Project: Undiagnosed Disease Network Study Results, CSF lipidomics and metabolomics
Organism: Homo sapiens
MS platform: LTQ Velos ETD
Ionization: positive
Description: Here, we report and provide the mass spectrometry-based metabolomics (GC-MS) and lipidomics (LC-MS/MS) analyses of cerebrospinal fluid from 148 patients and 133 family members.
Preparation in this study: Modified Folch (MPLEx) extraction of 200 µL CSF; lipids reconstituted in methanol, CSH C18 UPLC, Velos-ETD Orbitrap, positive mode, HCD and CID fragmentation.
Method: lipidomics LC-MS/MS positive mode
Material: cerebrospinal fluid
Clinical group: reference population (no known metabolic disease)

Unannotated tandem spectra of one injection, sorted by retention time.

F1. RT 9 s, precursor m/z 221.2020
113.098  8
121.124  8
161.185  14
163.147  16
165.115  9
175.176  19
177.075  10
179.104  23
193.073  21
203.175  100

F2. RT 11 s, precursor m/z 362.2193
99.103  17
101.074  6
113.009  15
123.075  6
157.082  8
285.183  6
319.203  7
327.187  23
344.273  24
345.154  100

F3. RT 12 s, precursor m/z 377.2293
225.230  8
289.183  9
317.147  31
319.135  9
331.296  9
333.183  15
335.242  8
342.249  9
359.285  100
360.256  24

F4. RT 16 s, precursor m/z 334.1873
97.101  33
101.066  24
109.099  19
113.135  26
149.110  24
169.081  22
171.166  34
299.240  24
316.322  30
317.184  100

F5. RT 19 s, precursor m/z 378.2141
97.065  88
99.044  100
101.061  54
115.076  85
123.080  45
141.092  58
150.847  59
152.070  43
236.155  44
360.223  40

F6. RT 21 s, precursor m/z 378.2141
97.121  24
99.128  38
113.062  26
115.105  42
123.034  24
140.966  36
318.299  29
343.164  31
360.164  93
361.109  100

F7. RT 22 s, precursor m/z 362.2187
97.071  9
99.058  15
113.090  13
115.110  8
157.107  11
285.158  10
299.197  8
327.087  28
344.147  15
345.163  100

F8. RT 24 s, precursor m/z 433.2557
141.076  29
321.024  37
322.958  17
345.240  33
373.227  36
387.260  16
389.078  25
398.277  16
415.204  98
416.234  100

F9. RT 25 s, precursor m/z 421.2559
291.230  9
321.242  15
333.248  17
361.175  30
363.230  29
375.068  13
377.040  20
385.201  17
403.149  100
404.180  35

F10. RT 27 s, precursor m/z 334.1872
97.094  36
101.024  29
109.049  25
113.017  26
115.050  30
169.118  30
299.174  26
316.233  32
317.169  100
334.188  43

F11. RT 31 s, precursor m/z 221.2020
109.130  8
123.153  10
125.098  8
151.135  9
159.194  13
163.158  17
175.148  29
179.146  24
193.224  20
203.110  100

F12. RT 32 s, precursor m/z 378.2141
97.065  96
99.044  100
99.871  37
101.060  45
115.076  68
240.009  49
254.964  45
259.153  39
266.821  43
360.113  61

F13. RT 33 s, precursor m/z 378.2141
99.014  31
111.129  18
113.103  17
115.089  18
123.146  27
157.193  21
248.240  21
318.289  30
360.196  100
361.134  70

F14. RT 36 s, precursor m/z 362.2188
97.089  8
99.040  12
113.062  10
157.092  7
285.110  6
303.122  6
305.186  8
327.236  18
344.163  22
345.165  100

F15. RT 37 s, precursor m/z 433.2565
275.151  20
320.984  23
322.938  25
345.287  20
373.189  22
375.183  22
388.930  24
397.214  27
415.263  100
416.251  67

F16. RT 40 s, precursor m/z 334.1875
97.067  53
99.135  29
101.073  43
109.031  31
113.099  35
115.138  39
171.039  48
299.166  31
316.226  33
317.123  100

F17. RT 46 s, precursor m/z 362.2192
97.120  10
99.071  15
113.022  13
157.054  10
232.179  7
285.227  9
302.323  11
327.211  18
344.314  24
345.229  100

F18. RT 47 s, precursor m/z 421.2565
123.067  11
333.166  19
359.282  14
361.159  21
363.317  19
377.221  18
385.217  17
393.237  9
403.269  100
404.284  20

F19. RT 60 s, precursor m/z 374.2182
247.308  12
315.088  25
317.305  25
319.194  16
331.163  20
339.303  13
340.241  17
357.216  100
358.140  58
374.216  80

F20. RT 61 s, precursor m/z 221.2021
109.116  6
113.120  8
124.950  6
147.155  14
161.160  22
165.094  10
175.199  40
179.228  6
203.085  100
203.930  8

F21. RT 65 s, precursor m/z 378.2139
97.065  100
99.044  96
101.060  57
115.076  44
123.081  70
125.852  29
141.091  31
152.926  35

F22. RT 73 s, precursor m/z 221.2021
125.093  10
162.103  5
163.107  28
165.168  12
175.229  31
177.186  8
179.232  21
193.230  20
203.150  100
203.937  9

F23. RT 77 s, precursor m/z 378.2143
97.065  63
99.044  100
112.096  34
113.060  45
123.081  41
137.918  33
138.925  35
141.092  80
142.100  37
256.810  33

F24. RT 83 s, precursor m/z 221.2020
109.054  5
137.166  6
161.174  19
163.173  25
165.209  6
175.123  34
177.147  6
179.174  17
193.078  10
203.189  100

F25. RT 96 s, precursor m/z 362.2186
99.084  11
101.119  10
113.083  15
157.176  15
285.226  6
299.151  6
302.187  10
327.154  24
344.247  25
345.170  100

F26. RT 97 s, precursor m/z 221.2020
109.070  5
111.054  7
113.062  9
125.067  10
161.136  13
163.030  9
175.194  30
179.095  16
193.195  8
203.088  100

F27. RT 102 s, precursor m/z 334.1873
99.052  26
101.129  39
109.146  21
113.040  25
115.054  22
149.116  26
171.137  36
299.241  29
316.132  36
317.104  100

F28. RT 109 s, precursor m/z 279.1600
123.112  5
149.100  20
191.172  5
205.085  100
219.139  13
221.205  12
233.114  11
243.215  8
251.246  5
261.162  70

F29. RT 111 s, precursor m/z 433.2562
319.132  16
320.908  16
323.107  16
345.275  17
373.111  27
375.280  15
389.200  16
398.117  15
415.163  100
416.176  66

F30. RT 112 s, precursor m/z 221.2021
113.130  4
161.183  9
163.089  11
165.152  6
175.181  12
179.206  6
193.239  7
203.184  51
204.166  4
221.206  100

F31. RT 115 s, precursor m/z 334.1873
97.083  33
101.101  43
113.062  27
115.067  24
149.040  30
169.143  25
171.177  43
299.096  21
316.347  26
317.205  100

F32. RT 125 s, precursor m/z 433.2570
275.212  13
289.120  18
320.912  22
329.225  13
373.080  33
375.278  20
387.296  14
397.240  15
415.173  100
416.276  93

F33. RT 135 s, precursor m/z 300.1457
237.097  8
240.175  6
254.230  9
257.136  8
265.138  5
268.042  11
269.091  5
272.095  9
282.144  51
283.140  100

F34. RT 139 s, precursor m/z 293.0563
197.058  40
215.071  94
242.990  14
261.017  100
275.037  64

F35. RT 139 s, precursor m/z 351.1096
171.131  18
210.095  100
211.140  54
218.127  22
293.117  25
304.378  22
305.276  14
331.291  25
332.308  78
333.189  77

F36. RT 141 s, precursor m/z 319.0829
221.152  26
243.208  15
259.103  35
272.161  16
273.246  16
276.156  23
283.181  26
300.213  33
301.176  100
302.178  90

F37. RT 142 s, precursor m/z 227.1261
114.071  100
169.046  9
209.175  11
210.231  4

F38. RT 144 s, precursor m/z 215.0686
71.078  6
83.075  20
97.029  11
101.062  26
119.066  100
165.023  10
197.095  6

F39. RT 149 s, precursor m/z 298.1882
114.067  12
136.062  12
158.031  97
186.114  23
203.068  19
221.021  25
222.166  18
223.101  13
223.143  100
266.150  13

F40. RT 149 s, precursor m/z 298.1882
185.191  47
223.055  24
224.175  22
238.160  34
239.085  31
240.056  37
266.213  26
267.145  29
280.155  73
281.210  100

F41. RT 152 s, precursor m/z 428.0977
295.197  12
315.042  100
339.351  5
346.139  21
368.251  5
393.074  5
395.251  6
396.380  4
410.290  8
411.278  19

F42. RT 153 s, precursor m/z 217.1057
153.108  2
155.062  5
157.193  2
159.173  1
173.120  11
181.209  4
185.073  1
198.071  1
199.028  12
217.103  100

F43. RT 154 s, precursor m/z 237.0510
104.082  12
119.025  15
123.042  7
163.090  23
177.211  15
179.077  12
191.184  11
205.058  100
209.171  9
219.026  47

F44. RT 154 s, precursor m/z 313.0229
181.158  100
183.174  27
195.075  31
226.984  27
237.201  31
238.155  64
253.109  44
255.166  39
281.222  73
295.186  86

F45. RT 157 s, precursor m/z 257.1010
111.077  25
155.022  60
159.049  100
175.079  32
193.134  10
197.049  27
214.209  15
225.105  17
239.155  32
240.076  11

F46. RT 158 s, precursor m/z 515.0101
104.993  33
186.996  100
269.000  51

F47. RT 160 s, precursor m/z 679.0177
104.993  11
186.996  48
269.000  100

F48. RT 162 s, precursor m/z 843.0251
514.980  15
596.963  5
678.933  100
761.019  37

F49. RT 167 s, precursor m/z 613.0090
367.169  5
449.087  23
483.237  6
530.100  5
531.104  58
539.432  4
553.364  14
554.972  100
568.950  51
595.276  6

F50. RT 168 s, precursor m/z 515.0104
104.993  33
186.996  100
269.000  47

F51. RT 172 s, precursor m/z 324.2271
249.200  100

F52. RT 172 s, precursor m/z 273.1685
114.067  1
133.084  27
174.150  4
273.169  100

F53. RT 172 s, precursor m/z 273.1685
114.021  5
133.053  100
227.227  24
241.247  8
255.279  43
256.117  5

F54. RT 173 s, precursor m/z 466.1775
128.954  18
337.025  23
393.088  100
449.151  8

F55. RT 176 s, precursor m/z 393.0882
318.223  9
337.015  100
375.195  8

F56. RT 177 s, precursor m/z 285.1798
197.083  16
211.145  17
225.210  23
227.176  11
239.119  15
243.188  11
249.077  18
253.248  17
267.218  100
268.123  12

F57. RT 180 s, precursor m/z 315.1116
187.150  9
217.104  11
255.133  30
269.278  19
273.167  14
279.114  14
283.132  21
287.121  10
297.153  100
298.115  12

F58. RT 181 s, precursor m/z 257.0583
131.122  6
159.062  100
197.075  5
239.044  17
240.176  5

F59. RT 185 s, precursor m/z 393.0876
337.014  100
375.210  7
393.086  77

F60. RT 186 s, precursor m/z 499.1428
189.032  16
198.993  15
213.009  16
245.095  23
331.087  4
387.018  30
443.081  100
499.143  12

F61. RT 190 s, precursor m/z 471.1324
281.124  15
325.286  19
341.275  16
359.226  23
383.271  19
411.297  25
413.238  21
452.259  19
453.345  100
454.284  36

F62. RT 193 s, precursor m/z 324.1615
263.196  3
264.206  1
265.165  1
291.096  23
292.053  3
294.136  2
306.167  4
307.194  1
324.166  100

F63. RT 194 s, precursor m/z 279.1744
146.049  100
148.980  8
174.098  33
205.053  48
219.168  7
233.144  4
243.129  8
261.175  30

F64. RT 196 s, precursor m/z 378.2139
113.103  14
115.073  14
301.248  51
318.143  27
334.212  14
342.308  21
343.209  20
346.297  32
360.176  100
361.206  80

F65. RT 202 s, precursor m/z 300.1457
169.198  25
172.224  16
240.254  10
254.314  10
258.208  12
264.322  14
268.134  23
269.275  15
282.171  63
283.214  100

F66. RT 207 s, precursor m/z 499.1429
189.032  11
198.993  10
245.095  23
387.018  21
443.081  100
499.143  15

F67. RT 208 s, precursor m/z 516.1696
92.899  4
97.940  4
133.087  5
245.730  5
378.211  10
401.216  100
443.083  8
457.160  7
465.835  5

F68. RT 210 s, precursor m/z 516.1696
481.100  7
499.166  100

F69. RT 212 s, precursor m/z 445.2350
271.212  7
409.120  4
427.273  47
428.294  100
429.094  10

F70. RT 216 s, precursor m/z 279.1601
149.037  23
195.131  8
205.060  100
219.175  9
221.184  6
233.176  8
243.240  9
251.242  6
261.156  62
279.157  60

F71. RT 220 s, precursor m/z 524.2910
444.312  100
506.518  7
507.124  23
515.833  27
516.440  8

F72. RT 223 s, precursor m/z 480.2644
179.047  13
180.042  41
181.026  11
195.043  14
283.110  8
313.123  18
369.184  53
407.104  49
424.131  63
463.167  100

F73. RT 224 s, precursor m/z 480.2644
400.353  14
424.154  9
425.163  5
462.500  11
463.151  100
471.932  14

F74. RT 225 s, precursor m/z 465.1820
387.192  63
408.184  7
409.133  58
433.147  100

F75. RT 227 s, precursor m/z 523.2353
435.339  14
463.183  49
464.555  9
465.230  100
479.224  7
487.264  9
488.387  7
504.356  10
505.239  37
506.138  38

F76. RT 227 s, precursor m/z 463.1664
275.009  14
351.041  21
407.104  100
463.168  34

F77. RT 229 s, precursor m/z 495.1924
369.162  12
439.089  100

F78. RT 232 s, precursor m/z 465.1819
331.129  4
387.170  67
408.168  7
409.117  50
433.126  100

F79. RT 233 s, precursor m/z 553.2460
107.908  6
369.184  18
385.086  7
439.130  38
464.180  8
495.191  100

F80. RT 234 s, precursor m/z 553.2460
493.350  5
495.242  100
535.216  14

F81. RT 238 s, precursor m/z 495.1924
369.157  12
439.114  100

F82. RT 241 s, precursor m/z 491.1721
393.081  18
435.081  30
448.321  6
449.146  100
473.303  6
474.181  4

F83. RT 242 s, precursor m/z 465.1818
387.180  63
408.192  7
409.125  59
433.140  100

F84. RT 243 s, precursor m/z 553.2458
131.834  9
142.827  8
162.921  8
193.776  8
369.182  18
401.142  8
439.131  53
480.914  8
495.192  100
535.310  10

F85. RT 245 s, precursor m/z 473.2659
425.453  25
455.270  12
456.281  4
467.445  100

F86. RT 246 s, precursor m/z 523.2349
93.088  45
105.853  47
115.137  45
204.806  46
245.781  45
265.921  45
273.729  46
387.195  100
433.159  99
465.179  63

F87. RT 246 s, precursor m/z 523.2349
435.379  6
463.234  36
464.259  6
465.223  100
470.475  4
479.267  4
487.485  7
493.267  6
505.361  30
506.199  19

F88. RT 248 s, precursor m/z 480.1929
424.166  4
463.158  100
471.905  18

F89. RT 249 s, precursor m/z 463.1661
275.009  12
351.041  20
407.104  100
463.167  30

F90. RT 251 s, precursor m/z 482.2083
422.340  4
440.087  13
464.256  17
465.158  100
473.143  7

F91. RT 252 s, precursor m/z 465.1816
387.201  62
408.282  7
409.128  62
433.145  100

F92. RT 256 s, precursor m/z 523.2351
451.193  4
463.239  22
464.238  6
465.148  100
470.656  5
479.049  5
505.288  22

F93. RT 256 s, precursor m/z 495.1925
369.173  11
439.124  100

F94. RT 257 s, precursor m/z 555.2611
495.270  5
496.417  11
497.211  100
513.447  4
555.265  10

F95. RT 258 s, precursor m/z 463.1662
275.009  8
351.041  18
407.104  100
463.167  28

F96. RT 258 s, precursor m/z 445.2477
333.227  17
385.158  13
387.305  10
401.397  14
409.415  11
413.317  12
425.196  14
427.233  100
428.229  76
429.241  64

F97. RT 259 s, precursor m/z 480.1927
179.048  65
180.042  12
180.054  5
351.040  14
369.185  12
407.104  100
423.135  10
424.133  13
463.167  67
480.194  22

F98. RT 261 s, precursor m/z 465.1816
331.125  4
387.161  64
408.169  12
409.083  50
433.137  100

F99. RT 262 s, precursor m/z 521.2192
200.081  71
226.884  87
241.072  90
247.787  98
277.883  100
379.353  84
507.317  90
509.878  87

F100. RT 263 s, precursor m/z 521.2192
123.135  23
433.291  20
444.334  35
461.144  59
462.281  26
463.337  30
476.960  32
485.285  33
503.229  100
504.296  60

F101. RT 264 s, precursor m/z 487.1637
431.271  44
439.933  48
469.279  27
481.995  100

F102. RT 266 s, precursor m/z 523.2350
463.251  10
465.187  100
505.431  7

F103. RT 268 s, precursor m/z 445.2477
239.087  17
253.081  18
313.198  29
325.318  24
385.175  38
409.065  34
426.311  28
427.328  100
428.349  24
429.176  41

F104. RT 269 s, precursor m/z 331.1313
83.102  10
101.059  5
175.038  66
181.049  7
227.032  10
231.071  39
275.080  100
313.192  7

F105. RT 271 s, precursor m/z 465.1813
331.112  4
387.192  65
409.136  39
433.135  100
465.186  7

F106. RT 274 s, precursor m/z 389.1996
175.016  4
277.074  5
332.135  27
333.137  100
389.200  20

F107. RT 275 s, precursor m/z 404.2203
99.007  9
123.153  6
330.212  7
341.307  12
349.061  27
355.096  9
369.007  18
386.259  37
387.195  100
404.215  61

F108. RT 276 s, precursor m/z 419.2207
245.052  35
301.104  100
363.113  12
401.245  5

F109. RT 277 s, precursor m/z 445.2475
239.285  13
253.192  17
255.280  14
315.179  19
327.265  13
329.237  17
382.046  16
427.484  100
428.359  25
429.247  51

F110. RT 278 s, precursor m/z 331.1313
83.081  10
101.131  4
175.023  70
181.023  8
227.139  8
231.101  44
275.071  100
313.237  5

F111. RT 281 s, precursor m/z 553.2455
423.135  16
465.152  14
475.019  15
493.278  44
494.271  15
495.189  100
497.231  16
535.158  64
536.106  13
544.766  96

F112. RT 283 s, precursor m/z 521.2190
121.037  5
153.938  4
166.110  4
233.099  5
252.206  5
303.168  29
310.936  5
443.299  6
497.205  6
521.218  100

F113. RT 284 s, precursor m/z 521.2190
303.191  22
433.254  19
461.147  44
463.235  44
464.218  15
485.193  19
503.211  100
504.295  29
515.385  62
516.071  17

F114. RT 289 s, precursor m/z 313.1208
83.050  61
174.974  26
227.022  9
239.180  4
253.027  5
257.035  100
267.310  6
283.077  4
295.138  19

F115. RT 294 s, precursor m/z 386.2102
228.241  9
312.211  7
326.243  13
341.237  8
350.278  19
351.196  15
354.317  11
368.173  34
369.241  100
377.655  9

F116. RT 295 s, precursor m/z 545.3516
357.142  17
415.285  17
485.273  58
486.805  22
489.206  34
500.300  18
501.244  25
503.207  18
527.191  100
528.269  48

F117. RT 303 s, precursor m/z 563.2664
433.357  9
475.389  13
503.278  30
505.225  25
507.296  100
519.147  20
527.275  10
544.825  24
545.468  51
546.364  18

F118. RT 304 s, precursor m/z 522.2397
422.271  6
449.121  100
462.408  9
464.363  11
466.240  20
487.277  6
503.294  6
504.409  36
505.341  58
513.368  6
